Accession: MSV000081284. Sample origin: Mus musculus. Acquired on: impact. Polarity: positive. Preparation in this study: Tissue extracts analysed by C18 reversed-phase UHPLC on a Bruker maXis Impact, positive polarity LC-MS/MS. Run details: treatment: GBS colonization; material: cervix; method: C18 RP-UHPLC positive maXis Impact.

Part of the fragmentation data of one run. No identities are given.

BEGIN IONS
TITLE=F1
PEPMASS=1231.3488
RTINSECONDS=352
498.1486 3
571.1798 20
572.1826 7
597.1583 3
613.1735 7
614.1766 5
615.1693 100
616.1741 47
617.1770 12
618.1797 3
1229.3519 8
1231.3488 50
END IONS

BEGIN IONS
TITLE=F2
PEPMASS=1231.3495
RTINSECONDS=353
498.1547 3
571.1795 18
572.1818 7
597.1609 3
613.1713 7
614.1780 4
615.1698 100
616.1737 54
617.1790 15
618.1823 3
1229.3497 8
1231.3480 53
END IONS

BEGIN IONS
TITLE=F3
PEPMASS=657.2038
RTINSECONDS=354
557.1642 11
558.1670 4
614.1825 8
615.1852 3
616.1774 100
617.1803 45
618.1821 8
END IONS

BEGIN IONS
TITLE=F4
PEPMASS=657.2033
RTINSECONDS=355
557.1644 11
558.1666 4
614.1825 7
615.1868 3
616.1783 100
617.1813 42
618.1832 8
END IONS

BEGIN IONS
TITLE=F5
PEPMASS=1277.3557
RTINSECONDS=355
498.1549 2
571.1810 18
572.1838 6
597.1575 3
613.1737 7
614.1771 3
615.1699 100
616.1753 47
617.1772 12
618.1838 2
1229.3608 9
1230.3545 7
1231.3494 73
1232.3534 59
1233.3563 24
1234.3599 6
END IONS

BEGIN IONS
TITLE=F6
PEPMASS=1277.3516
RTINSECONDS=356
498.1515 2
571.1807 17
572.1827 6
597.1599 2
613.1724 7
614.1775 3
615.1704 100
616.1738 44
617.1783 11
618.1788 3
1229.3525 7
1230.3531 6
1231.3483 53
1232.3530 45
1233.3508 15
1234.3601 5
END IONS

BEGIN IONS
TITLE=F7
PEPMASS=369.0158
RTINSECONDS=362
58.9618 12
97.9679 41
125.9910 13
129.9940 9
133.9893 25
152.0007 12
193.9472 11
247.9324 13
308.9096 11
324.0720 11
325.0760 29
328.0601 10
329.0563 27
329.8907 19
334.0822 14
336.0750 12
337.0745 100
338.0768 10
339.0639 12
346.0777 29
352.8720 9
END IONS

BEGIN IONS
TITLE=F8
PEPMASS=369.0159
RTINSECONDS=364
97.9695 19
115.9763 13
133.9889 19
193.9476 20
198.9659 10
247.9340 14
269.9205 12
290.9052 12
321.0551 10
325.0825 14
329.0605 19
337.0734 100
346.0743 18
353.9619 10
END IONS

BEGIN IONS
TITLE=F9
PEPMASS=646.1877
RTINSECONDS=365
603.1704 21
605.1672 5
615.1677 12
616.1727 9
631.1653 60
632.1654 21
643.2932 7
644.0117 29
644.1982 8
644.2878 6
646.1855 100
END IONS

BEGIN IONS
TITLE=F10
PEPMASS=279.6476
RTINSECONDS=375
79.0538 4
81.0716 5
86.0959 11
104.1077 30
105.0689 4
112.9903 17
118.9200 13
125.0006 19
131.0020 21
136.9314 50
139.0341 6
149.0151 20
154.9435 75
162.9480 7
163.0153 5
163.9628 4
172.9534 54
180.9583 9
184.0735 100
185.0753 6
188.9279 4
190.9644 50
192.9588 9
193.9487 12
194.9525 5
198.9688 21
202.9483 5
208.9719 4
210.9689 8
216.9788 32
217.9857 6
228.9781 30
240.0993 9
246.9927 10
254.9925 4
258.0423 8
END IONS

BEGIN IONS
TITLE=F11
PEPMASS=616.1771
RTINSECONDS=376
498.1523 1
555.1653 2
557.1647 29
558.0169 1
558.1066 1
558.1678 10
559.1685 2
572.1521 2
573.1545 1
614.1812 7
616.1776 100
END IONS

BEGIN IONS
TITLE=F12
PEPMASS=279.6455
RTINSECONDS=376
81.0712 10
86.0987 22
95.0888 6
104.1075 87
112.9910 27
118.9213 13
125.0006 47
131.0013 29
133.0651 7
136.9306 34
139.0324 18
146.9965 5
149.0129 18
154.9421 53
158.0407 5
162.9463 12
163.0171 9
172.9525 45
180.9584 34
181.0318 5
184.0740 100
190.9638 43
192.9581 9
193.9443 11
198.9694 32
208.9767 5
210.9686 19
216.9790 40
217.9872 11
228.9804 21
234.9557 5
240.1015 6
244.0297 7
248.9398 5
254.9939 5
258.0425 12
END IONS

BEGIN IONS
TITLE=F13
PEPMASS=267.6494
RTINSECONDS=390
86.0977 35
104.1069 64
112.9930 48
118.9221 16
125.0008 34
131.0016 15
136.9322 37
139.0296 15
149.0143 14
154.9436 31
162.9502 14
172.9541 24
180.9582 17
184.0744 100
190.9612 24
198.9666 24
216.9791 53
217.9934 10
221.1489 12
228.9784 17
230.9334 14
244.0269 13
246.9951 9
END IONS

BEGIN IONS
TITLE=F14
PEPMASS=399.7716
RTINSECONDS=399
86.0984 9
95.0860 6
124.9997 10
163.0158 24
181.0290 7
184.0746 13
190.9645 6
292.9015 10
295.1945 7
308.9106 6
312.1885 5
313.2067 16
317.1990 5
321.2125 23
329.1969 6
331.2159 30
332.2160 9
337.2072 22
339.2224 100
340.2296 18
341.2385 6
341.8702 5
355.2133 7
357.2299 44
358.2383 7
361.2079 5
379.3160 6
END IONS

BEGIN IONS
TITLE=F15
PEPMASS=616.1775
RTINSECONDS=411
146.9815 2
433.2921 3
494.8237 2
540.0065 5
557.1654 25
557.2784 4
558.1689 14
559.1760 2
614.1774 7
616.1764 100
END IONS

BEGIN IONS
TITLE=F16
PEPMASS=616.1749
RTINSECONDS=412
335.1191 2
336.1264 3
337.1079 2
393.9669 2
433.2891 3
455.9860 2
477.9886 3
478.3300 2
525.1955 2
540.0059 5
555.1673 2
557.1622 27
558.0149 2
558.1687 11
559.1767 2
614.1758 7
616.1761 100
END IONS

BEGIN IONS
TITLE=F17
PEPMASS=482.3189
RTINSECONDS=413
85.1005 3
109.1032 3
164.1289 3
244.0870 3
275.1545 2
283.2639 100
284.2682 23
285.2738 2
331.2159 3
341.3055 27
342.3072 6
403.3658 2
478.3289 2
482.3138 3
END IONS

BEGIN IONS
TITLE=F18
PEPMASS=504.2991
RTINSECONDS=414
102.0912 7
163.0144 5
184.0755 9
206.0737 5
228.9783 8
246.9884 4
283.2638 100
284.2686 19
331.2171 5
341.3050 4
380.3136 5
473.1947 7
478.3326 6
504.2980 31
END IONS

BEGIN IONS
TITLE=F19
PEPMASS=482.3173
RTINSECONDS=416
164.1300 3
283.2639 100
284.2675 23
285.2695 4
341.3056 20
342.3053 5
402.3599 3
482.3140 5
END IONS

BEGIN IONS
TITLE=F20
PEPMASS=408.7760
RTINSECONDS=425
86.0964 17
104.1103 5
125.0000 18
154.9421 8
163.0154 23
166.0669 4
180.9564 6
181.0293 8
184.0747 19
198.9685 8
216.9764 7
264.2731 7
295.1976 4
313.2076 35
331.2152 100
332.2184 17
337.2065 20
338.2125 5
339.2216 6
343.1955 4
345.2123 8
349.2348 10
355.2176 6
359.2572 6
363.2185 8
376.7798 5
END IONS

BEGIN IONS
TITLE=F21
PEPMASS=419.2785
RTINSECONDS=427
86.0956 3
95.0877 2
104.1089 2
125.0002 5
142.0581 3
163.0158 5
181.0262 1
184.0706 3
190.9626 1
198.9657 1
216.9802 1
313.2022 3
321.2168 3
322.2210 2
329.8877 2
331.2152 10
333.1675 1
337.1955 2
339.2218 34
340.2264 3
343.1931 5
349.2314 2
357.2291 13
358.2357 4
361.2027 3
375.2397 3
419.2773 100
END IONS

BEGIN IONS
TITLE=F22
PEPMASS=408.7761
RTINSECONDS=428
83.0865 4
86.0969 23
95.0878 4
125.0012 12
163.0164 27
172.9496 4
181.0273 4
184.0751 18
198.9683 9
216.9789 11
232.9355 7
258.0427 7
264.2713 6
295.1942 7
313.2053 30
314.2083 7
331.2153 100
332.2226 22
337.2049 21
338.2083 4
339.2136 7
341.1764 7
345.2176 5
346.2124 5
349.2280 16
350.2343 5
354.8766 5
357.2410 4
362.2700 4
363.2200 5
371.2684 10
END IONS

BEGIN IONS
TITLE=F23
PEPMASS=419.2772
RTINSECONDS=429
71.0732 1
86.0968 6
104.1088 2
125.0006 2
142.0584 2
155.0710 1
163.0160 8
181.0238 2
184.0737 3
216.9798 2
293.1389 2
294.1407 2
313.2068 3
321.2104 5
331.2158 8
332.2163 2
339.2219 31
340.2220 5
343.1959 5
357.2325 15
358.2352 3
361.2065 3
369.2007 3
375.2474 2
403.2638 1
419.2766 100
END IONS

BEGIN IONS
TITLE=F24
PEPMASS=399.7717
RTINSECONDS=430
86.0965 14
104.1063 2
121.0645 3
124.9999 16
136.9312 3
162.9456 3
163.0170 25
180.9585 6
181.0274 9
184.0735 12
198.9674 8
210.9685 3
216.9787 9
258.0316 3
283.2678 4
295.1843 2
311.1897 4
313.2046 19
314.2083 3
319.1929 2
321.2122 18
322.2148 5
331.1591 2
331.2165 35
332.2234 12
337.2058 15
338.2162 5
339.2209 100
340.2249 19
343.2159 3
349.2303 3
355.2105 2
357.2318 43
358.2354 12
359.2339 3
END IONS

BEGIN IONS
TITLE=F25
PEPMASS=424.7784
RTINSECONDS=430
85.0291 15
86.0958 26
125.0006 22
136.9330 5
144.1016 5
162.9511 5
163.0160 30
180.9595 5
181.0273 7
184.0742 18
198.9663 5
216.9789 8
313.2068 10
321.2115 12
331.2153 19
337.2053 6
339.2208 73
340.2261 21
341.2406 8
343.1959 100
344.2000 34
345.2075 7
355.2184 5
357.2303 64
358.2316 10
359.2422 9
361.2048 61
362.2095 13
363.2179 13
365.2341 4
371.2279 24
372.2335 8
375.2428 26
376.2436 5
385.2825 4
389.2366 13
END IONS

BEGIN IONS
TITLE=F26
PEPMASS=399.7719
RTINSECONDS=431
71.0747 4
86.0973 21
124.9994 16
136.9316 2
149.0603 3
154.9442 2
162.9530 2
163.0160 23
166.0622 3
172.9516 4
180.9584 3
181.0250 6
184.0747 14
190.9636 2
198.9705 4
216.9800 5
258.0423 4
295.1967 4
313.2063 16
314.2107 4
319.1962 4
321.2104 13
322.2149 4
329.1980 3
331.2171 41
332.2207 6
337.2059 17
338.2123 2
339.2214 100
340.2256 21
341.2274 3
343.2201 3
349.2267 4
355.2146 3
357.2315 46
358.2358 11
END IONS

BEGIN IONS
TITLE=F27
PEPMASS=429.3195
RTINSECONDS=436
86.0974 3
120.0821 3
124.9985 4
163.0184 7
184.0749 6
216.9776 4
262.9152 2
313.2039 8
331.2171 17
331.8899 2
332.2154 2
333.2212 3
339.2232 3
343.1924 4
345.2102 4
347.1919 4
352.8780 4
357.2225 2
363.2262 3
364.2225 3
365.2290 2
385.2799 4
429.3195 100
END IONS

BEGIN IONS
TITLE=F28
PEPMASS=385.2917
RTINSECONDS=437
86.0979 8
125.0004 10
163.0178 11
184.0716 8
216.9817 6
295.1948 7
313.2051 32
331.2155 56
332.2203 8
337.2061 14
349.2283 5
355.2153 44
356.2130 10
373.2281 50
374.2246 5
385.2928 100
END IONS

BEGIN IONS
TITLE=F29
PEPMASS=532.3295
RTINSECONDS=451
102.0921 14
142.0848 3
222.0422 2
311.2956 100
312.3004 24
331.2156 7
337.2085 2
339.2193 7
340.2245 2
357.2329 5
408.3452 11
409.3560 3
478.3318 8
479.3386 3
504.3474 3
532.3291 38
END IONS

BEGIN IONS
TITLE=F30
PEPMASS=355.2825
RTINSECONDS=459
124.9977 4
184.0778 6
264.2695 8
267.1684 5
285.1759 10
303.1844 28
304.1867 6
335.1947 6
355.2833 100
END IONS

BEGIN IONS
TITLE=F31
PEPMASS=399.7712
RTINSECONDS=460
71.0733 3
86.0967 20
98.9836 2
125.0007 21
162.9491 3
163.0163 22
172.9495 2
180.9566 3
181.0258 8
184.0742 16
198.9688 6
216.9785 6
295.1970 6
313.2067 19
314.2105 2
321.2108 19
322.2158 3
329.2026 3
331.2168 44
332.2197 4
335.1918 3
337.2069 11
339.2211 100
340.2246 21
341.2283 4
343.2111 3
349.2223 4
355.2209 3
357.2331 52
358.2365 11
398.2466 5
END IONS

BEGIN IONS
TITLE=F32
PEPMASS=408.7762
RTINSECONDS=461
81.0710 4
86.0965 25
104.1066 5
124.9995 16
154.9446 3
162.9475 4
163.0170 16
172.9542 3
180.9584 4
181.0285 5
184.0737 15
198.9682 11
216.9817 8
240.0285 3
258.0416 6
264.2702 5
265.2777 3
295.1979 9
296.1998 4
313.2065 39
314.2061 5
320.2068 3
331.2166 100
332.2185 16
335.2070 3
337.2083 17
338.2124 4
339.2232 14
341.2556 3
345.2052 5
349.2242 9
355.2162 4
357.2290 6
362.2583 5
371.2569 5
END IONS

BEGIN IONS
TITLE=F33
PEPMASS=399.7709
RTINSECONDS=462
86.0957 18
125.0005 21
136.9325 3
146.9977 3
162.9472 5
163.0156 15
166.0650 2
180.9585 5
181.0252 4
184.0741 15
190.9633 3
198.9662 5
216.9776 4
258.0419 3
295.1939 4
303.1855 3
311.1907 3
311.2923 4
313.2064 19
314.2055 5
315.2132 3
319.1991 3
321.2095 11
322.2152 4
331.2170 38
332.2192 7
337.2037 10
338.2105 4
339.2215 100
340.2265 27
341.2228 4
349.2255 5
355.2213 3
357.2322 47
358.2339 9
398.2436 6
END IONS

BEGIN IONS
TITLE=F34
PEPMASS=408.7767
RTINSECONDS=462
86.0973 14
104.1085 4
125.0002 15
163.0165 18
180.9576 8
181.0290 7
184.0758 17
198.9680 8
216.9803 12
228.9826 5
258.0434 5
264.2689 7
295.1979 7
303.1942 4
313.2057 33
314.2082 4
319.1941 8
331.2163 100
332.2193 16
333.2235 5
335.1940 3
337.2065 13
338.2109 4
339.2229 12
341.2417 3
343.1961 4
345.2110 6
349.2271 11
355.2144 4
357.2289 5
362.2513 3
371.2652 5
END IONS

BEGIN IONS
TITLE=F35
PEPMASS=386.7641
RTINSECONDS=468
86.0970 19
124.9993 13
163.0158 24
181.0265 7
184.0726 15
216.9799 8
295.1936 10
311.1901 7
313.2052 44
314.2075 15
331.2171 100
332.2197 27
349.2233 7
359.8792 5
END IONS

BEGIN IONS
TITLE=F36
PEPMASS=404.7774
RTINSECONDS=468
86.0969 4
104.1085 5
120.0835 5
125.0007 16
163.0141 8
180.9561 6
184.0736 15
190.9653 5
198.9674 9
216.9794 8
258.0387 4
264.2706 6
295.1942 11
313.2060 32
314.2131 8
331.2169 100
332.2196 16
337.2082 10
339.2154 4
343.1965 12
349.2272 16
357.2269 4
361.2064 9
376.2797 4
END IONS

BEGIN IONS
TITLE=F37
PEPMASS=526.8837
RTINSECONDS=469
86.0967 8
125.0001 6
163.0156 6
184.0755 11
216.9800 3
295.1964 3
311.1944 3
313.2081 12
314.2073 3
321.2119 17
331.2167 24
332.2162 5
337.2025 9
339.2216 83
340.2255 21
341.2278 3
343.1984 3
349.2313 4
357.2320 39
358.2331 9
361.2072 2
399.7726 2
400.2709 3
419.2579 8
445.2833 2
478.3310 100
479.3336 30
480.3316 3
504.3466 23
505.3521 5
506.3631 4
END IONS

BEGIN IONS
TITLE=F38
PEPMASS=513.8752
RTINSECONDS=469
86.0978 5
125.0015 6
163.0150 6
184.0753 16
295.1939 17
313.2062 33
314.2135 6
331.2170 100
332.2232 7
339.2247 7
343.1996 7
349.2269 8
385.7870 6
419.2592 11
478.3303 70
479.3316 29
480.3426 6
END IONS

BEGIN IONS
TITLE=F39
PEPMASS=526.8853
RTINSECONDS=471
86.0962 10
124.9996 7
163.0169 8
164.0214 3
181.0243 4
184.0749 7
258.0417 3
272.1497 3
295.1929 4
313.2074 8
321.2132 8
322.2154 3
331.2165 32
332.2226 8
337.2049 7
339.2214 100
340.2239 14
341.2322 4
355.2152 3
357.2323 39
358.2370 12
399.7751 3
419.2546 10
478.3287 85
479.3324 26
480.3292 5
504.3432 28
505.3516 9
506.3558 4
END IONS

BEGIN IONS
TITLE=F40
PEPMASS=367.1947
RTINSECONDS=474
123.0132 5
141.0219 5
198.9711 5
227.0529 5
255.0880 9
338.2353 8
356.2439 7
365.1287 4
367.1945 100
END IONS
